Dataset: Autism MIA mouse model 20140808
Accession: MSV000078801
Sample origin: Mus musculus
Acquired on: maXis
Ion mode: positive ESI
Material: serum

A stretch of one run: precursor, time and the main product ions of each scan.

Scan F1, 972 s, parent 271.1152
m/e           norm. int.
115.0334      3489
152.9813      4883
173.0041      3257
185.0846      3198
211.7658      3489
213.0758      3662
247.0056      3604
247.0506      9478
265.0575      3140
271.1131      10000

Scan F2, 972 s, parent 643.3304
m/e           norm. int.
248.1632      6037
420.7521      7719
427.9284      6531
462.8018      6631
474.3024      6631
541.9380      10000
610.8226      6730
639.8398      7325
640.3843      8018
641.0475      8317

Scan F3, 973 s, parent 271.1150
m/e           norm. int.
65.8941       2654
152.9872      4597
170.9648      2795
186.9911      3223
189.0060      3933
190.0040      2891
207.0210      3508
246.0345      2939
251.0659      3176
271.1150      10000

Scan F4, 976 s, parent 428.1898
m/e           norm. int.
186.8964      3101
231.1253      3149
250.1441      4150
266.0801      2749
314.8439      2949
320.6960      2350
321.1520      2600
398.2177      2400
423.9729      3101
428.1897      10000

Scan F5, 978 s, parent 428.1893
m/e           norm. int.
108.0813      3074
143.0306      3574
201.0793      3464
248.1332      3799
304.1642      3184
326.6774      3408
333.2293      2793
364.8350      3127
414.1668      2905
428.1871      10000

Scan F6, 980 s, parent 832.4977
m/e           norm. int.
522.6618      9572
527.3044      9717
529.3017      9855
541.8366      9572
547.0934      9281
563.3184      10000
650.7253      9427
719.0941      9427
810.2818      9281
829.9760      9427

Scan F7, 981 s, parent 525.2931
m/e           norm. int.
217.0789      10000
236.1585      8553
260.1262      7502
408.6938      7372
439.9326      8553
466.9612      7502
477.2568      7372
500.9581      7631
513.2134      7897
522.6395      7502

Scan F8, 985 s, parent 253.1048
m/e           norm. int.
163.9587      1465
198.9280      1980
214.9290      1646
216.9383      5654
226.0028      1543
232.9244      1697
234.9482      4241
236.9454      1697
250.9750      1490
253.1045      10000

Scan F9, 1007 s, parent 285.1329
m/e           norm. int.
163.0535      1815
185.0849      1453
199.0269      3687
217.0367      2262
237.9618      1537
250.1064      1396
257.9212      1732
260.9164      1760
267.9582      1620
285.1298      10000

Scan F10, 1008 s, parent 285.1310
m/e           norm. int.
97.0615       1158
132.9052      1179
199.0273      5142
203.0270      1097
217.0371      3821
231.1376      1219
235.0536      1727
269.9247      1870
283.1089      1626
285.1314      10000

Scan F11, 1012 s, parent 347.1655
m/e           norm. int.
176.0069      2795
181.0094      2322
181.0468      2844
207.0350      3032
234.0459      2891
253.0808      2512
254.8776      2133
275.1441      2369
307.9807      2512
347.1654      10000

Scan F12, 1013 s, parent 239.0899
m/e           norm. int.
97.9646       5000
144.9490      4417
170.9677      5415
181.0385      4417
186.0735      5249
200.9567      5249
217.0417      4751
235.0475      4417
236.9505      5498
239.0887      10000

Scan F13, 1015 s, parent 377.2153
m/e           norm. int.
188.0700      3970
256.1012      4192
274.9198      4265
303.1319      3970
336.8880      3604
344.0827      4338
356.8817      6323
359.0249      4043
364.8658      5146
377.2117      10000

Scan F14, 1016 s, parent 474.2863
m/e           norm. int.
177.1165      3066
326.2070      2915
335.2035      5981
406.4138      3167
409.2408      3267
432.1847      3066
465.2780      5278
465.7807      8193
466.1924      3418
474.2842      10000

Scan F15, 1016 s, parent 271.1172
m/e           norm. int.
112.0238      7691
152.9570      9694
199.0741      7538
208.1130      8157
215.9973      9081
236.9078      8463
240.9249      10000
244.0243      7691
250.0624      8157
258.2376      8463

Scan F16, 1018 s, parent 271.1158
m/e           norm. int.
182.0350      3235
190.1779      3000
192.9990      2942
217.0591      2883
219.0910      3235
232.9382      2705
234.9466      4058
245.0469      2942
247.0837      2825
271.1140      10000

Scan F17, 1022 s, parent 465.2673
m/e           norm. int.
223.1660      1123
243.9001      1123
279.8941      1229
280.9796      1313
380.8451      1229
381.2410      1144
412.4894      1144
437.6793      1208
463.5686      1313
465.2666      10000

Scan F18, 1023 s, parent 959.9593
m/e           norm. int.
223.1541      4385
394.7375      4385
518.3028      4922
519.8748      4768
564.3530      5156
575.6182      4077
750.9697      3999
795.8291      5078
894.0536      5537
959.9690      10000

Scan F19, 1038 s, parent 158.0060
m/e           norm. int.
88.9515       8521
106.9596      4907
106.9919      7593
115.9702      10000
124.9751      4907
130.0346      5464
132.9898      5000
133.9831      4907
143.9800      4907
148.0537      5464

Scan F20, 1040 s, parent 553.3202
m/e           norm. int.
177.0819      1091
286.8594      1180
456.8922      1069
483.2612      1247
491.2761      1337
498.4908      1136
527.4962      1091
537.5175      1270
537.9832      1069
553.3145      10000

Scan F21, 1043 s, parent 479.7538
m/e           norm. int.
300.1788      7941
305.1031      7941
362.8438      7356
383.6907      7941
401.8606      8530
407.1837      7356
421.2493      9703
464.8836      8822
469.3273      10000
477.3044      8678

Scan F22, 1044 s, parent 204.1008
m/e           norm. int.
101.9464      2522
114.9448      2478
129.0049      2388
131.0524      2568
137.9961      2659
163.1043      2612
174.9794      3242
184.0394      2478
184.9667      3064
204.1013      10000

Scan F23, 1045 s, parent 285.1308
m/e           norm. int.
148.9213      1285
194.9240      1168
201.0992      1168
221.0708      1145
237.1711      1262
253.0965      1215
267.1191      1191
269.0433      1121
283.0935      1121
285.1285      10000

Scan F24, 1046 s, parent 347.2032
m/e           norm. int.
153.0217      1066
181.0201      715
197.0134      702
229.0866      742
283.0723      729
312.9032      729
328.8991      715
329.8964      782
345.1908      2617
347.2044      10000

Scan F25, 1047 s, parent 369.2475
m/e           norm. int.
133.0864      3130
171.9287      3313
191.1264      10000
227.1038      4172
253.1536      3252
265.0079      3682
311.0488      3987
320.8888      3496
330.9398      3621
354.8770      3435

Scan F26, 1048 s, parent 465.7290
m/e           norm. int.
101.0611      7199
147.0756      10000
159.0916      7068
208.9343      6266
241.0763      6667
284.0446      6936
327.6740      6936
382.0997      6266
384.0495      6667
461.4908      9066

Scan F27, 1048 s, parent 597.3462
m/e           norm. int.
247.0936      1825
253.0744      1685
363.0146      1719
386.1215      1578
485.4149      1578
515.0081      1895
544.1773      1895
594.2727      1685
595.4609      1790
597.3461      10000

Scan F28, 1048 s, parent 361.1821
m/e           norm. int.
142.0077      2932
202.0535      3506
236.0395      2759
244.1673      3447
271.9278      2874
280.9164      3162
289.1643      2759
314.8865      2815
334.8506      3218
361.1843      10000

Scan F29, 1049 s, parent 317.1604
m/e           norm. int.
187.9880      9214
200.9553      7498
211.1068      7498
227.0952      7341
253.0760      8280
262.9044      7341
269.9179      7808
275.1009      10000
278.9113      9529
302.9447      7655

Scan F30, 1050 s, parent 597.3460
m/e           norm. int.
128.1076      1053
380.0265      1167
465.1623      1373
477.7041      1053
488.7981      1716
535.8870      1190
541.6609      1075
573.4397      1053
594.4127      1236
597.3403      10000

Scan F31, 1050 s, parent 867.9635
m/e           norm. int.
246.1909      2932
268.1143      4067
370.1411      3267
574.2781      2866
601.2533      2800
709.0994      2800
757.8947      3201
809.1844      3000
865.0107      2800
867.9664      10000

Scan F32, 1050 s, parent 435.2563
m/e           norm. int.
116.0132      383
162.0181      292
207.0357      287
290.7693      292
295.8674      287
345.8626      367
367.8570      292
423.4120      329
432.8709      335
435.2574      10000

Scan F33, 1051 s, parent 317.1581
m/e           norm. int.
145.0688      2126
149.0620      2399
194.9128      2172
258.8513      2126
260.8803      2172
268.9551      2217
270.7647      2354
271.0854      2036
305.8415      2399
317.1557      10000

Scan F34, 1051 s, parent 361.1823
m/e           norm. int.
150.9763      3889
168.2022      3967
201.0230      3967
256.9608      4761
289.1593      4602
307.9036      3967
308.3714      4602
340.1654      4761
359.2092      4048
361.1800      10000

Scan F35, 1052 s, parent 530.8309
m/e           norm. int.
120.0810      5728
386.2497      5000
427.4433      5728
442.7728      5546
451.2693      5910
465.2791      7270
465.7790      6997
488.8021      4909
494.8656      6001
521.8216      10000

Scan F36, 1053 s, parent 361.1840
m/e           norm. int.
102.9607      2812
185.0360      2500
258.0040      2812
289.1586      4062
295.9824      2812
297.1443      2656
312.9061      2708
326.1670      2605
341.3691      2761
361.1840      10000

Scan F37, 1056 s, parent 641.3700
m/e           norm. int.
120.0855      2734
175.1003      1797
185.1605      1914
250.1219      2305
411.2098      1797
530.8078      1953
556.8337      1992
564.1824      1914
630.8336      1914
641.3787      10000

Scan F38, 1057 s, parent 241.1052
m/e           norm. int.
121.0789      1428
158.9810      1960
170.1029      1827
197.0254      1927
206.0582      1760
207.1013      1495
228.9446      1860
238.9349      1860
239.1316      3022
241.1056      10000

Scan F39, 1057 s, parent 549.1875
m/e           norm. int.
104.0430      5750
373.0847      6500
392.7602      6877
421.1765      6377
454.4768      7750
461.8485      7500
498.9968      5877
503.3102      5877
513.2168      10000
518.9948      6000

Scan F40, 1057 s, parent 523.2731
m/e           norm. int.
175.1187      4062
331.8766      5312
413.9400      3984
443.8697      3984
451.1552      4062
465.2495      3672
498.4902      3672
498.6682      5078
508.0141      4609
523.2761      10000

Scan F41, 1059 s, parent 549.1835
m/e           norm. int.
113.0192      1592
185.0821      1711
373.2693      1501
413.1961      1742
467.7905      1771
474.8312      1471
491.8139      1771
513.2105      1532
525.6619      1652
549.1801      10000

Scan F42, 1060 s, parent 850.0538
m/e           norm. int.
159.0864      2849
202.1295      2969
284.1916      3333
543.9910      2910
630.3392      3333
770.3110      3091
777.1252      2849
786.8282      2788
808.0010      10000
808.9837      3091

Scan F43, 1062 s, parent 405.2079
m/e           norm. int.
89.0470       5361
297.9019      5454
333.1870      8999
334.1754      5635
347.2002      10000
351.8823      5547
363.8589      6274
367.8868      6001
368.1958      5820
405.2044      8999

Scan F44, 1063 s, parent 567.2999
m/e           norm. int.
225.0468      5225
286.0984      4414
335.1699      6128
356.9434      4414
410.9068      4595
428.8623      5225
509.2726      4233
519.9053      4956
542.7017      5225
567.2937      10000

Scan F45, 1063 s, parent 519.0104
m/e           norm. int.
338.2129      5366
378.8986      6104
386.0969      5156
397.0154      5684
436.8840      5474
438.6730      5791
489.4900      5264
498.4950      10000
507.5024      8105
510.0323      5474

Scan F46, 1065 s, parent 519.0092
m/e           norm. int.
408.8021      3862
450.5263      3931
472.2868      3862
489.4858      4070
498.5041      7725
499.0027      4207
502.0309      3862
507.4920      10000
507.5266      3931
507.9947      4346

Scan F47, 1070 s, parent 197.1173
m/e           norm. int.
104.0187      3823
107.0871      3750
138.9616      5513
148.9798      3750
155.0170      3896
156.9579      10000
163.0660      4043
174.9758      8970
175.9740      7354
180.9554      4412

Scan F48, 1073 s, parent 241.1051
m/e           norm. int.
119.0852      1558
133.0999      1530
149.0216      1858
159.0086      1584
161.1041      1694
181.0532      2842
182.0726      1558
204.0365      1748
239.0841      2050
241.1047      10000

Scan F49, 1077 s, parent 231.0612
m/e           norm. int.
91.0511       4648
133.0380      4561
133.9731      4648
139.9652      4299
177.9987      4473
179.9992      5615
185.0712      6230
201.1131      5000
208.9541      4299
231.0599      10000

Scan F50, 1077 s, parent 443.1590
m/e           norm. int.
166.1095      3923
184.0906      3616
186.9262      3616
200.0795      4460
209.0815      4231
225.0591      3999
244.0551      4077
257.0628      3845
268.0524      3923
443.1550      10000

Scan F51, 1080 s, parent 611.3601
m/e           norm. int.
173.1298      1263
230.1045      1157
365.9904      1049
485.7604      1178
503.0918      1627
517.1259      1199
543.3790      1135
546.4890      1092
609.4084      1371
611.3564      10000

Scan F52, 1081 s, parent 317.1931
m/e           norm. int.
118.9421      966
139.9629      1093
189.9342      947
213.0455      1147
227.2121      1111
278.8969      1238
281.0862      1129
283.9036      947
309.0457      1075
317.1934      10000

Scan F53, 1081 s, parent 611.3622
m/e           norm. int.
318.0628      2112
381.3535      1261
389.8420      1554
424.9192      1378
451.2613      1437
465.2868      1613
521.7579      1730
566.7929      1407
608.8151      1320
611.3599      10000

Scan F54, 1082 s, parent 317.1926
m/e           norm. int.
195.0316      1283
213.0435      1350
231.0547      1067
244.9914      983
247.9069      1033
262.0703      1150
272.9386      1234
277.0339      1433
300.0895      1100
317.1939      10000

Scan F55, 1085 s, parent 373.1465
m/e           norm. int.
171.0224      3118
197.0770      10000
198.9002      3318
213.0400      3118
215.0797      4753
247.8975      3218
354.8801      3564
355.0027      3665
355.1367      5493
373.1418      5942

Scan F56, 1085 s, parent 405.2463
m/e           norm. int.
136.9609      611
173.0069      554
211.0346      554
248.0242      611
333.0262      735
336.0105      577
349.2210      565
385.0863      1143
403.0994      803
405.2448      10000

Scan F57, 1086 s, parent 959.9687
m/e           norm. int.
316.1931      3511
343.1572      3130
511.2780      3359
588.3102      3665
633.8389      4045
796.9565      3740
946.9319      3435
956.4990      6182
957.9962      3435
959.9696      10000

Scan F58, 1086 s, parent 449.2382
m/e           norm. int.
93.0830       1832
107.0707      1460
206.1953      1522
213.0441      1460
231.0466      1677
389.1983      1802
391.2322      3540
405.0878      1583
433.1010      1677
449.2327      10000

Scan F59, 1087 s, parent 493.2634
m/e           norm. int.
171.8346      1549
177.0952      1718
322.0969      1718
402.1555      1718
421.0462      1818
427.8918      1986
435.2583      2087
437.2533      1683
475.9065      1818
493.2569      10000

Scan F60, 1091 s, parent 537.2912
m/e           norm. int.
237.1557      2452
377.2176      2358
445.3544      2971
469.1637      2878
479.2747      2452
480.4592      2925
490.5053      2358
494.9855      2358
513.2719      2358
537.2842      10000

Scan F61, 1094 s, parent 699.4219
m/e           norm. int.
279.1259      2825
413.2244      3059
440.8378      2588
443.1747      2412
566.8019      3059
581.8602      2354
587.2543      2177
600.4147      3472
639.2066      2942
699.4160      10000

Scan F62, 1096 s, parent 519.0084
m/e           norm. int.
133.0829      4670
330.0462      4160
348.1218      4380
401.8882      4160
434.4027      4526
494.2509      6133
498.4967      10000
507.5386      4526
508.0064      4380
508.1262      4014

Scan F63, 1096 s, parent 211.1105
m/e           norm. int.
115.8632      5439
124.9800      6313
125.9672      6055
133.9763      8599
157.9472      5615
170.9661      5176
171.0248      4736
182.0828      5176
184.9630      5176
211.1100      10000

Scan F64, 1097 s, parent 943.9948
m/e           norm. int.
110.0686      7382
273.0760      6888
328.2063      7050
391.1225      6560
531.3161      8363
568.3365      6394
604.2844      8857
682.9278      9181
699.8784      10000
834.5560      7706

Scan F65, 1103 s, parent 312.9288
m/e           norm. int.
214.9289      3555
246.1160      3057
258.9034      2944
276.9000      5054
278.9001      2612
285.1680      3057
287.9417      2944
292.9060      2612
294.9191      10000
295.0294      2888

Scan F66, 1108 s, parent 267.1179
m/e           norm. int.
134.9508      4473
140.9881      4648
198.9506      4385
200.9300      4124
201.1443      5352
207.0958      4124
241.0514      4385
253.9417      4299
262.8142      4211
267.1202      10000

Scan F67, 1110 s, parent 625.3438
m/e           norm. int.
243.1708      4910
269.0758      3728
427.0615      4182
445.0691      3818
453.5409      4182
545.8342      3728
553.3299      4182
583.2524      5273
623.3648      4092
625.3461      10000

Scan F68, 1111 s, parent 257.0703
m/e           norm. int.
145.0257      3257
158.9260      3030
182.1855      2915
212.9205      3657
217.9362      3887
232.9345      2800
234.1186      2856
234.9312      2800
255.1424      10000
255.2281      2856

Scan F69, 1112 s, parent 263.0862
m/e           norm. int.
115.9639      2301
119.9744      2510
152.9864      2844
175.0083      3975
193.0246      2888
217.0828      2260
226.0626      2427
234.9481      2260
253.0078      2468
263.0881      10000

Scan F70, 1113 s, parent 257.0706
m/e           norm. int.
152.9864      9478
189.0053      5654
195.1516      4609
201.9402      4956
216.9459      4783
226.1104      4871
234.9564      10000
248.9472      4695
252.9640      4348
257.0706      10000

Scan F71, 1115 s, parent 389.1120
m/e           norm. int.
190.0081      3708
235.0810      4114
240.9371      4114
261.2273      4517
266.0605      10000
276.0863      3872
282.9126      4678
318.9073      4839
344.8722      3872
358.9416      5806

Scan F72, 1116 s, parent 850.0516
m/e           norm. int.
152.1463      2957
396.0815      2957
470.2408      2888
527.2861      3804
528.8214      3311
547.0609      2957
807.9987      10000
809.0096      7114
824.7510      3381
850.0391      5703

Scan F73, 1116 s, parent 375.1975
m/e           norm. int.
148.9915      2749
180.9422      2632
235.0657      2632
265.0689      2690
275.0810      4854
282.0837      3274
303.1758      5967
354.8810      5029
355.9153      3042
375.2003      10000

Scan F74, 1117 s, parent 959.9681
m/e           norm. int.
173.1404      1991
272.1702      2307
371.1633      2036
659.6785      2217
660.1893      2399
732.9927      2262
798.7146      1946
827.4204      2081
894.0294      2262
959.9594      10000

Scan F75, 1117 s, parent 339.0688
m/e           norm. int.
116.9854      3271
173.9865      3145
210.9890      9121
234.9887      3459
252.9946      10000
269.9245      3523
295.9187      6162
314.9194      3208
316.9431      3523
325.8729      4087

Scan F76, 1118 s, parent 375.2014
m/e           norm. int.
190.9742      3286
210.0133      3076
216.9715      3286
275.0779      3567
276.0648      3357
289.9697      3147
308.9373      3286
322.9361      3076
323.9625      3567
375.1974      10000

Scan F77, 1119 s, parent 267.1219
m/e           norm. int.
167.0591      1530
180.0633      1613
187.0921      1476
209.0681      1666
210.0795      1721
222.9847      1311
226.0207      2240
254.0874      1394
256.0405      1257
267.1180      10000

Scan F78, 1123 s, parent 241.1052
m/e           norm. int.
148.9818      1504
167.1131      1228
191.9427      1680
193.1042      1354
194.9211      1454
218.0330      1404
219.9545      1328
226.9906      1478
235.0566      1228
241.1070      10000

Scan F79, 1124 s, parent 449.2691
m/e           norm. int.
70.0946       1677
203.0013      1772
279.0230      1836
349.0092      1709
357.8876      1709
397.4085      1741
428.8343      1804
447.2475      3259
447.7283      1930
449.2707      10000

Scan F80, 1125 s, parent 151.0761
m/e           norm. int.
110.9738      3784
116.9316      2703
121.0243      3064
123.0825      4595
134.9400      10000
135.9435      4866

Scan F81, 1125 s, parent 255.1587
m/e           norm. int.
146.0547      3225
158.9234      2688
161.9685      3225
174.0547      3171
198.9247      4517
216.9396      6074
225.0471      3118
234.9495      10000
239.9442      2957
252.9638      5054

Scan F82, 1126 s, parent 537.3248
m/e           norm. int.
141.0541      331
377.2290      314
400.9402      308
421.8625      371
424.1323      326
444.8633      423
477.5066      383
489.4928      314
497.4436      360
537.3250      10000

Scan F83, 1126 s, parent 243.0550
m/e           norm. int.
85.9116       2607
155.9643      2874
176.0172      3032
199.0570      2554
199.0767      2712
206.0240      2607
215.0426      2766
230.9301      4414
241.1045      10000
241.1377      3403

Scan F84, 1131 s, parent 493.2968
m/e           norm. int.
217.1064      1375
264.9721      1200
315.0841      1300
378.8822      1475
394.8483      1550
397.1037      1700
413.0471      1350
455.8223      1300
491.2841      4775
493.2957      10000

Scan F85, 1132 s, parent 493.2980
m/e           norm. int.
130.0482      804
294.7159      887
329.8768      837
406.3135      771
408.1433      788
414.3856      821
425.9076      1002
491.2748      1543
491.3602      969
493.2964      10000

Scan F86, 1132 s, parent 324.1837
m/e           norm. int.
162.1053      3589
182.0889      3435
278.9036      4199
290.9017      3359
296.9527      3816
298.9022      3206
299.9103      4199
305.9286      4580
322.1827      3665
324.1830      10000

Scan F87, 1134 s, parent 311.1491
m/e           norm. int.
201.0594      2500
205.8926      2637
214.9229      2410
239.9379      2363
258.8983      3955
274.8963      2546
276.9088      4456
277.9112      3772
294.9178      6226
311.1467      10000

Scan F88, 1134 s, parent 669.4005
m/e           norm. int.
191.0785      1127
349.8825      1514
415.9125      1478
426.8186      1760
464.3260      1478
491.8401      1127
537.3283      1197
545.7407      1760
610.8571      1655
669.3997      10000

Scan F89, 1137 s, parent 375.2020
m/e           norm. int.
208.0381      3669
262.1535      4390
278.9331      3669
327.1098      6333
329.8872      3740
330.3940      4604
354.8934      4531
373.1945      3740
373.3766      3884
375.2019      10000

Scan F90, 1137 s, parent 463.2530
m/e           norm. int.
241.1128      3857
274.8962      3701
339.8864      3779
379.0887      4094
380.9454      3779
391.2210      4016
392.2449      3701
432.3122      3938
452.0045      5273
463.2502      10000

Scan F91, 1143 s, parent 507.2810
m/e           norm. int.
329.8913      3284
339.0113      4626
382.2511      3879
387.8463      4031
420.9241      3135
435.2561      9180
437.2134      3059
441.4846      3730
449.2656      3284
507.2759      10000

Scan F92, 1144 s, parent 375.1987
m/e           norm. int.
218.0859      5137
281.9002      5493
317.1379      5225
318.8632      5854
324.9152      5137
327.1016      5137
346.4286      6128
354.8904      5767
372.9103      5947
375.1960      10000

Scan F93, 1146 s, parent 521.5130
m/e           norm. int.
137.0353      3582
184.0690      3513
246.9120      3108
451.9919      3445
456.7986      3445
462.2161      3311
465.3293      4392
473.5753      3242
498.4927      10000
507.4934      5269

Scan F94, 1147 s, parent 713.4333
m/e           norm. int.
240.1320      2424
390.2539      2122
501.8524      2778
546.7723      2627
614.7507      2374
627.8154      2981
640.4436      2172
647.3410      2122
694.7170      2627
713.4363      10000

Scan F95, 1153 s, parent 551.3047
m/e           norm. int.
153.9916      3589
211.0665      3435
364.8542      4275
390.8597      3511
434.8882      3359
471.2206      3740
482.9863      4426
518.6107      4426
539.0220      3511
551.3062      10000

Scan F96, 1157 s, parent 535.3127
m/e           norm. int.
152.9986      6248
184.0716      5778
341.1708      10000
356.2942      5778
386.8323      7343
424.5090      5622
458.9813      7809
469.4260      8278
499.2900      6561
504.1939      5778

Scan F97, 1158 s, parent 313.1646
m/e           norm. int.
138.9788      4065
216.2251      3984
224.8979      4229
254.8707      3984
257.9178      4309
258.8953      4229
260.9122      4146
276.9033      6909
281.9033      3901
294.9145      10000

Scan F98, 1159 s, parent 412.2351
m/e           norm. int.
90.0142       4260
221.9139      5000
314.9248      6387
329.8728      5557
346.2248      4722
360.8917      5464
368.8729      6572
382.9507      6206
390.3640      4536
412.2386      10000

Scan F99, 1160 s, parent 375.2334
m/e           norm. int.
213.9504      4126
232.8636      4048
247.1151      4048
305.3616      4207
311.9044      5000
319.8844      4126
349.9644      4365
354.1954      4841
354.8786      9604
375.2321      10000

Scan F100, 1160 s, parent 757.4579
m/e           norm. int.
218.9705      3660
375.1809      4146
528.7664      4473
603.8496      3252
629.4857      3901
639.2165      4958
648.6927      3008
706.9825      3252
713.9628      3416
757.4517      10000
